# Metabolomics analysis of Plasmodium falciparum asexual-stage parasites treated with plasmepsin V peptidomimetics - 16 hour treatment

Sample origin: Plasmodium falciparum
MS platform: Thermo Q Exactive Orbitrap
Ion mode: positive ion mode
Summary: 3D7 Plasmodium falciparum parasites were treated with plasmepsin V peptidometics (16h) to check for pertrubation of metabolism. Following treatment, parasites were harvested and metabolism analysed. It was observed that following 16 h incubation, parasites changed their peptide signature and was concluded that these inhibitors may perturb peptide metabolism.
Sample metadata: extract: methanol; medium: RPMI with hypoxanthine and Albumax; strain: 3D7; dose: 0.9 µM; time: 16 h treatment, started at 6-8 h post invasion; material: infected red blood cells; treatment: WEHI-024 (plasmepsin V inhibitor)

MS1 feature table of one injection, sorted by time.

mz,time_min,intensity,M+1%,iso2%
130.050,11.51,4.3e4,-,-
95.060,11.53,7.9e4,-,-
212.128,11.53,7.4e4,-,-
198.105,11.53,4.6e4,-,-
173.128,11.53,3.9e4,-,-
212.179,11.53,3.8e4,-,-
340.326,11.53,3.8e4,-,-
636.792,11.53,3.2e4,-,-
365.205,11.53,3.2e4,-,-
358.918,11.55,1.5e5,-,-
654.828,11.55,1.1e5,-,-
130.966,11.55,6.5e4,-,-
466.843,11.55,6.1e4,-,-
862.810,11.55,5.6e4,-,-
212.016,11.55,4.6e4,-,-
145.097,11.55,4.2e4,-,-
453.891,11.55,4.0e4,-,-
946.792,11.58,6.9e4,-,-
340.179,11.58,4.5e4,-,-
247.094,11.58,4.5e4,-,-
196.105,11.58,3.9e4,-,-
100.112,11.59,9.4e4,-,-
229.181,11.59,9.2e4,-,-
212.174,11.59,4.3e4,-,-
220.105,11.61,1.3e5,-,-
340.095,11.61,3.5e4,-,-
277.730,11.61,3.3e4,-,-
230.139,11.61,3.1e4,-,-
250.118,11.63,1.0e5,-,-
332.257,11.63,4.0e4,-,-
224.112,11.66,2.5e5,-,-
579.864,11.66,6.1e4,-,-
358.892,11.66,5.9e4,-,-
239.127,11.66,5.8e4,-,-
160.133,11.66,5.0e4,-,-
352.117,11.66,4.0e4,-,-
212.134,11.67,7.7e4,-,-
186.123,11.67,5.5e4,-,-
138.055,11.69,1.2e5,-,-
195.065,11.69,5.1e4,-,-
310.242,11.69,3.1e4,-,-
245.082,11.71,1.6e5,-,-
374.857,11.71,4.1e4,-,-
212.012,11.71,4.0e4,-,-
175.118,11.71,3.7e4,-,-
137.046,11.71,3.5e4,-,-
392.286,11.72,7.1e4,-,-
230.113,11.72,6.1e4,-,-
130.159,11.72,5.1e4,-,-
393.311,11.72,4.7e4,-,-
212.112,11.74,1.1e5,-,-
304.248,11.74,3.8e4,-,-
267.155,11.75,5.0e4,-,-
177.054,11.75,4.1e4,-,-
212.116,11.77,1.4e5,-,-
132.065,11.77,3.8e4,-,-
387.248,11.77,3.1e4,-,-
205.090,11.79,9.4e4,-,-
114.091,11.79,8.6e4,-,-
274.935,11.79,7.8e4,-,-
144.102,11.79,6.9e4,-,-
212.055,11.79,6.6e4,-,-
465.168,11.79,6.2e4,-,-
340.327,11.79,6.1e4,-,-
226.180,11.79,5.9e4,-,-
218.111,11.79,5.7e4,-,-
150.026,11.79,5.4e4,-,-
340.179,11.79,5.0e4,-,-
227.086,11.79,4.7e4,-,-
393.864,11.79,4.0e4,-,-
216.123,11.80,7.4e4,-,-
212.138,11.80,6.7e4,-,-
362.022,11.80,4.4e4,-,-
340.314,11.80,4.2e4,-,-
192.123,11.84,2.0e5,-,-
144.065,11.84,5.4e4,-,-
308.885,11.84,4.1e4,-,-
227.213,11.84,4.0e4,-,-
656.167,11.84,3.7e4,-,-
173.042,11.85,5.2e4,-,-
158.154,11.85,5.1e4,-,-
126.055,11.87,6.5e4,-,-
462.348,11.87,5.7e4,68,-
168.065,11.87,4.9e4,-,-
227.114,11.87,4.8e4,-,-
326.080,11.87,4.0e4,-,-
256.081,11.87,3.4e4,-,-
148.097,11.87,3.3e4,-,-
526.374,11.87,3.2e4,-,-
340.203,11.89,6.0e4,-,-
236.180,11.89,5.3e4,-,-
342.265,11.89,4.9e4,-,-
213.177,11.89,4.2e4,-,-
348.772,11.90,4.5e4,-,-
302.899,11.90,4.5e4,-,-
163.133,11.90,4.0e4,-,-
227.199,11.92,6.0e4,-,-
340.041,11.92,4.6e4,-,-
261.119,11.92,3.4e4,-,-
88.076,11.95,5.1e4,-,-
